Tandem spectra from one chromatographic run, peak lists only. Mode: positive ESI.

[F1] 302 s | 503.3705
50.9781,4% / 55.0631,4% / 55.9297,6% / 65.9020,5% / 81.0701,10% / 91.8891,14% / 95.0857,13% / 109.1013,7% / 119.0860,6% / 123.0802,8% / 123.1171,6% / 133.1017,9% / 149.1326,7% / 154.8295,5% / 196.9397,5% / 219.1388,7% / 220.0681,6% / 220.0793,5% / 222.1204,5% / 323.8637,5% / 347.7121,6% / 373.2364,6% / 435.2490,14% / 436.2499,7% / 437.2625,7% / 447.7950,5% / 485.3623,12% / 503.3704,100%

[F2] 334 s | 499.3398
55.0548,4% / 57.0704,4% / 59.0496,10% / 67.0548,5% / 69.0703,6% / 81.0700,6% / 89.0597,15% / 95.0857,11% / 105.0701,8% / 107.0858,6% / 112.0659,6% / 121.1014,7% / 125.0464,6% / 130.9487,5% / 133.0863,8% / 133.1017,6% / 138.0897,6% / 149.0965,6% / 166.9262,6% / 177.1126,6% / 219.0319,5% / 249.7806,6% / 291.2343,6% / 426.8335,6% / 461.7722,8% / 481.3301,15% / 499.3395,100%

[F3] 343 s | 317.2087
62.0604,5% / 67.0546,2% / 69.0702,3% / 81.0701,4% / 83.0857,2% / 85.1014,2% / 86.0966,2% / 91.8895,3% / 93.0700,2% / 95.0856,5% / 97.0650,4% / 97.1014,3% / 101.0598,2% / 107.0854,2% / 109.0650,2% / 109.1014,4% / 115.0759,2% / 119.0861,2% / 121.1019,2% / 123.1170,2% / 135.1168,2% / 139.0758,2% / 151.1116,2% / 155.1068,2% / 164.9104,2% / 277.8313,2% / 301.1635,2% / 317.2089,100%

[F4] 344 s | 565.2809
57.0341,4% / 59.0497,11% / 81.0701,7% / 89.0600,10% / 91.8886,10% / 95.0857,5% / 115.0760,5% / 142.9391,8% / 187.9735,4% / 201.7954,4% / 359.9054,5% / 480.7266,5% / 484.3575,5% / 492.2527,7% / 550.2589,9% / 565.2811,100%

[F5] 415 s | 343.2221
55.0547,1% / 62.9821,1% / 73.8809,1% / 76.0760,1% / 80.9367,1% / 80.9479,1% / 81.0702,1% / 83.0856,1% / 95.0856,1% / 95.9732,1% / 104.9778,1% / 105.0337,1% / 133.0860,1% / 140.8427,1% / 141.0839,1% / 162.9074,1% / 168.9821,1% / 183.0615,1% / 200.9307,1% / 202.0846,1% / 203.8088,1% / 223.8815,1% / 297.8923,1% / 343.2221,100%

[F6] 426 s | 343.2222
69.0704,1% / 69.8822,1% / 70.9537,1% / 80.9481,1% / 86.0121,1% / 89.0599,2% / 91.8897,1% / 97.0649,1% / 109.1014,1% / 111.0445,1% / 163.0763,1% / 202.0838,1% / 238.2236,1% / 297.6953,1% / 303.8701,1% / 325.3090,1% / 327.2019,1% / 339.1511,1% / 343.2223,100%

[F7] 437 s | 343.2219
69.0702,1% / 89.0599,4% / 122.1220,1% / 133.0864,2% / 231.9388,1% / 236.7572,1% / 269.9561,1% / 275.1240,1% / 285.8340,1% / 314.7000,1% / 343.2224,100%

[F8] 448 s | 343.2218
59.0594,3% / 59.0609,2% / 70.9664,2% / 87.0442,3% / 88.9443,2% / 89.0598,5% / 133.0862,5% / 138.1519,3% / 142.0522,3% / 154.8278,3% / 159.1170,3% / 173.8558,3% / 178.1164,3% / 202.0842,3% / 343.2222,100%

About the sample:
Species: Homo sapiens
Acquired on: Q Exactive
Preparation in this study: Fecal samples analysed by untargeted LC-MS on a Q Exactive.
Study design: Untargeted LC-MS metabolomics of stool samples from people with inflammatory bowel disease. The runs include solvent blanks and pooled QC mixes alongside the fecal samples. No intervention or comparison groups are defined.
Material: feces
Clinical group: inflammatory bowel disease
Project: IBD Stool Samples Metabolomics
Keywords: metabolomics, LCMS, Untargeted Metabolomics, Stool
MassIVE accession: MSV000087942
